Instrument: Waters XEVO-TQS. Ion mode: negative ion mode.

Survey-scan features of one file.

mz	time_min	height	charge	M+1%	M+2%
292.554	16.71	6.1e6	-	-	-
337.043	16.71	5.8e6	-	-	-
314.766	16.71	5.0e6	-	-	-
293.642	16.71	4.8e6	-	-	-
232.699	16.75	1.7e7	-	-	-
232.892	16.75	1.5e7	-	-	-
256.897	16.75	1.1e7	-	-	-
292.938	16.75	1.0e7	-	-	-
293.194	16.75	9.7e6	-	-	-
315.086	16.75	4.7e6	-	-	-
336.851	16.75	4.5e6	-	-	-
338.707	16.79	9.6e6	-	-	-
256.577	16.79	8.9e6	-	-	-
232.443	16.79	8.8e6	-	-	-
216.951	16.79	4.8e6	-	-	-
233.148	16.84	1.1e7	-	-	-
232.379	16.84	5.9e6	-	-	-
339.155	16.93	9.9e6	-	-	-
114.714	16.93	5.0e6	-	-	-
216.823	16.93	4.7e6	-	-	-
256.385	17.01	6.7e6	-	-	-
217.208	17.01	4.6e6	-	-	-
339.411	17.06	8.2e6	-	-	-
283.848	17.06	4.5e6	-	-	-
256.513	17.10	9.9e6	-	-	-
235.196	17.10	5.1e6	-	-	-
314.638	17.10	4.9e6	-	-	-
282.823	17.15	1.5e7	-	-	-
339.347	17.15	9.8e6	-	-	-
339.283	17.15	9.4e6	-	-	-
284.232	17.15	5.8e6	-	-	-
314.574	17.15	4.7e6	-	-	-
216.695	17.15	4.6e6	-	-	-
274.502	17.15	4.3e6	-	-	-
337.171	17.15	4.3e6	-	-	-
234.940	17.19	5.3e6	-	-	-
217.144	17.19	4.5e6	-	-	-
338.899	17.23	1.0e7	-	-	-
326.097	17.23	4.9e6	-	-	-
199.283	17.23	4.5e6	-	-	-
